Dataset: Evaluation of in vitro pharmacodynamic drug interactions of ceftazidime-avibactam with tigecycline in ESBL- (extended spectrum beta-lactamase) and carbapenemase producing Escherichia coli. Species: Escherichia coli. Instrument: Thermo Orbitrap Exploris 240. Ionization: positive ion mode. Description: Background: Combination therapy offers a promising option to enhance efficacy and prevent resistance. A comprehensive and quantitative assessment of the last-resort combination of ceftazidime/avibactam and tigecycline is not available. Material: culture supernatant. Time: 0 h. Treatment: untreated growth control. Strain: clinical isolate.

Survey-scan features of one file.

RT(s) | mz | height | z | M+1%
433 | 301.1151 | 8.2e5 | - | -
434 | 557.2596 | 4.9e6 | 1 | 33
434 | 70.0638 | 3.0e6 | - | -
434 | 280.1310 | 2.1e6 | - | -
434 | 69.7839 | 7.8e5 | - | -
434 | 622.3071 | 7.3e5 | - | -
434 | 60.0432 | 7.3e5 | - | -
434 | 202.1264 | 5.8e5 | - | -
435 | 568.2966 | 1.5e6 | 1 | 24
435 | 220.1307 | 1.4e6 | - | -
435 | 514.2849 | 1.1e6 | 1 | 26
435 | 468.2809 | 1.1e6 | 1 | 19
435 | 174.1316 | 8.8e5 | - | -
435 | 345.1288 | 6.8e5 | - | -
436 | 607.3074 | 7.3e5 | - | -
436 | 351.1635 | 5.8e5 | - | -
437 | 329.1815 | 5.8e6 | 1 | 14
437 | 447.2443 | 5.7e6 | 1 | 19
437 | 692.3600 | 2.6e6 | 1 | 30
437 | 489.2547 | 1.0e6 | 1 | 26
437 | 74.0599 | 6.6e5 | - | -
437 | 350.1741 | 5.9e5 | - | -
437 | 469.2266 | 5.9e5 | - | -
438 | 192.0864 | 6.5e6 | - | -
438 | 214.1265 | 5.5e6 | 1 | 5
438 | 409.1714 | 3.9e6 | - | -
438 | 471.2555 | 3.4e6 | 1 | 20
438 | 260.1602 | 1.4e6 | - | -
438 | 276.1339 | 1.0e6 | - | -
438 | 302.1707 | 9.7e5 | - | -
438 | 183.1124 | 9.6e5 | - | -
438 | 493.2375 | 7.1e5 | - | -
439 | 626.3497 | 4.8e6 | 1 | 32
439 | 571.4167 | 2.3e6 | 1 | 35
439 | 87.0996 | 2.2e6 | - | -
439 | 241.1155 | 1.8e6 | - | -
439 | 190.1205 | 1.5e6 | - | -
439 | 219.1269 | 1.5e6 | - | -
439 | 400.2186 | 1.4e6 | 1 | 22
439 | 305.1128 | 1.3e6 | - | -
439 | 285.1012 | 1.2e6 | - | -
439 | 685.4223 | 7.7e5 | - | -
439 | 291.1547 | 6.4e5 | - | -
440 | 272.1966 | 4.0e6 | - | -
440 | 452.1900 | 3.3e6 | 1 | 22
440 | 251.1136 | 1.7e6 | 1 | 15
440 | 613.3657 | 1.6e6 | 1 | 27
440 | 404.2265 | 1.4e6 | - | -
440 | 795.4707 | 1.4e6 | 1 | 38
440 | 69.0697 | 1.3e6 | - | -
440 | 304.1686 | 1.1e6 | - | -
440 | 827.4607 | 8.3e5 | - | -
440 | 594.3600 | 8.2e5 | 1 | 46
440 | 454.3018 | 7.9e5 | - | -
440 | 360.1541 | 7.8e5 | - | -
440 | 303.2024 | 7.8e5 | - | -
440 | 478.2866 | 5.8e5 | - | -
440 | 358.2081 | 5.8e5 | - | -
441 | 338.1707 | 3.4e6 | 1 | 19
441 | 120.0653 | 1.5e6 | - | -
441 | 385.2191 | 1.1e6 | - | -
441 | 498.1381 | 7.3e5 | - | -
441 | 193.0898 | 6.3e5 | - | -
441 | 428.2135 | 2.8e6 | 1 | 23
441 | 283.1260 | 2.2e6 | 1 | 17
441 | 410.2029 | 1.8e6 | 1 | 21
441 | 173.0919 | 1.7e6 | - | -
441 | 175.0898 | 1.1e6 | - | -
441 | 598.3073 | 7.7e5 | - | -
441 | 384.2239 | 6.5e5 | - | -
441 | 274.1759 | 6.4e5 | - | -
441 | 521.2812 | 6.2e5 | - | -
441 | 127.0864 | 5.9e5 | - | -
442 | 120.0806 | 2.4e6 | - | -
442 | 373.2078 | 1.0e6 | - | -
442 | 331.2085 | 6.5e5 | - | -
442 | 244.1305 | 6.0e5 | - | -
443 | 225.1232 | 1.1e6 | - | -
443 | 365.1816 | 8.6e5 | - | -
443 | 410.1749 | 7.8e5 | - | -
443 | 353.1816 | 6.6e5 | - | -
444 | 197.1283 | 3.6e6 | 1 | 11
444 | 330.0594 | 2.8e6 | - | -
444 | 90.0548 | 1.9e6 | - | -
444 | 404.1788 | 1.8e6 | 1 | 19
444 | 594.3121 | 1.5e6 | 1 | 28
444 | 461.2600 | 9.9e5 | 1 | 19
444 | 642.3332 | 8.6e5 | 1 | 39
444 | 500.3548 | 7.4e5 | - | -
444 | 347.1710 | 6.7e5 | - | -
445 | 401.2867 | 1.9e6 | 1 | 18
445 | 526.3228 | 1.9e6 | 1 | 28
445 | 371.2284 | 1.6e6 | - | -
445 | 387.1394 | 1.6e6 | 1 | 15
445 | 281.1127 | 1.1e6 | - | -
445 | 475.2392 | 8.7e5 | 1 | 26
445 | 612.3341 | 8.1e5 | 1 | 30
445 | 242.1496 | 7.3e5 | - | -
445 | 334.1968 | 6.3e5 | - | -
446 | 460.3124 | 4.1e6 | 1 | 19
446 | 313.1213 | 1.5e6 | 1 | 17
446 | 440.2135 | 1.4e6 | - | -
446 | 502.2864 | 1.2e6 | - | -
446 | 550.3077 | 7.2e5 | - | -
446 | 332.1812 | 6.7e5 | - | -
447 | 312.1525 | 2.9e6 | - | -
447 | 299.0999 | 1.7e6 | - | -
447 | 143.0813 | 1.3e6 | - | -
447 | 356.2176 | 7.7e5 | 1 | 20
448 | 400.2075 | 3.7e6 | 1 | 19
448 | 581.3282 | 1.9e6 | 1 | 25
448 | 509.2112 | 1.6e6 | 1 | 25
448 | 489.3025 | 1.4e6 | 1 | 22
448 | 219.1405 | 1.1e6 | - | -
448 | 221.1376 | 1.1e6 | 1 | 12
448 | 241.1156 | 1.0e6 | - | -
448 | 376.1265 | 9.4e5 | - | -
448 | 650.2896 | 7.1e5 | 1 | 22
448 | 291.0738 | 5.9e5 | - | -
449 | 74.0599 | 1.9e6 | - | -
449 | 452.1901 | 1.7e6 | 1 | 23
449 | 271.1529 | 7.1e5 | - | -
449 | 383.1001 | 6.7e5 | - | -
449 | 396.1640 | 6.7e5 | - | -
449 | 351.0771 | 6.5e5 | - | -
449 | 154.0861 | 6.1e5 | - | -
450 | 551.1273 | 7.1e6 | - | -
450 | 295.0452 | 6.2e6 | 1 | 12
450 | 345.1441 | 6.1e6 | 1 | 23
450 | 513.1716 | 5.4e6 | - | -
450 | 183.1126 | 4.1e6 | 1 | 11
450 | 346.1968 | 2.4e6 | 1 | 18
450 | 366.0823 | 1.8e6 | - | -
450 | 265.0349 | 1.5e6 | - | -
450 | 433.2190 | 1.4e6 | 1 | 22
450 | 553.1252 | 1.3e6 | - | -
450 | 373.2805 | 7.2e5 | - | -
451 | 521.1170 | 9.0e5 | - | -
451 | 384.1526 | 6.2e5 | - | -
452 | 136.0755 | 6.0e6 | 1 | 9
452 | 123.0439 | 1.6e6 | 1 | 9
452 | 147.0439 | 1.5e6 | - | -
452 | 119.0489 | 8.1e5 | - | -
452 | 171.0745 | 6.5e5 | - | -
452 | 352.1378 | 6.2e5 | - | -
453 | 323.0571 | 4.8e6 | 1 | 12
453 | 420.1528 | 3.6e6 | 1 | 23
453 | 284.1004 | 2.6e6 | - | -
453 | 188.1011 | 2.5e6 | - | -
453 | 333.0844 | 2.2e6 | 1 | 15
453 | 259.0922 | 2.1e6 | 1 | 11
453 | 440.1659 | 2.0e6 | - | -
453 | 555.1329 | 1.4e6 | 1 | 29
453 | 517.1771 | 1.2e6 | 1 | 21
453 | 210.0638 | 9.5e5 | - | -
453 | 297.0481 | 7.8e5 | - | -
453 | 593.0885 | 7.8e5 | - | -
453 | 371.0403 | 7.3e5 | - | -
454 | 382.1372 | 4.9e6 | 1 | 17
454 | 335.0039 | 4.6e6 | 1 | 9
454 | 62.0599 | 8.8e5 | - | -
454 | 458.1086 | 8.8e5 | 1 | 20
454 | 372.9599 | 1.6e6 | 1 | 11
454 | 420.0931 | 9.2e5 | 1 | 21
454 | 327.0174 | 6.8e5 | - | -
455 | 104.0705 | 4.0e6 | 1 | 4
455 | 87.0439 | 1.1e6 | - | -
455 | 86.0599 | 1.0e6 | - | -
455 | 122.9244 | 9.7e5 | - | -
455 | 277.1180 | 9.2e5 | - | -
456 | 329.0297 | 7.6e5 | 1 | 19
456 | 379.0069 | 6.4e5 | - | -
457 | 299.1001 | 4.2e6 | 1 | 12
457 | 247.1287 | 4.1e6 | 1 | 12
457 | 337.0559 | 4.1e6 | - | -
457 | 570.3238 | 1.8e6 | 1 | 26
457 | 445.2207 | 1.2e6 | 1 | 23
457 | 473.2269 | 9.9e5 | 1 | 22
457 | 239.1541 | 9.5e5 | - | -
457 | 375.0119 | 8.2e5 | - | -
457 | 439.2425 | 6.2e5 | - | -
458 | 407.2649 | 6.7e6 | 1 | 21
458 | 281.1007 | 3.3e6 | 1 | 11
458 | 292.1167 | 2.2e6 | 1 | 13
458 | 164.0915 | 1.3e6 | - | -
458 | 400.2007 | 1.3e6 | - | -
458 | 254.1609 | 9.2e5 | - | -
458 | 146.0810 | 6.4e5 | - | -
459 | 265.0348 | 1.0e6 | - | -
460 | 120.0806 | 2.2e6 | - | -
460 | 190.1266 | 1.5e6 | - | -
460 | 244.2130 | 7.3e5 | - | -
461 | 404.1691 | 1.6e6 | - | -
461 | 411.2363 | 1.4e6 | 1 | 20
461 | 433.2191 | 7.4e5 | - | -
461 | 225.1708 | 7.1e5 | - | -
462 | 233.1494 | 5.8e6 | 1 | 10
462 | 289.0616 | 4.0e6 | - | -
462 | 275.2074 | 3.2e6 | - | -
462 | 509.2114 | 2.2e6 | 1 | 23
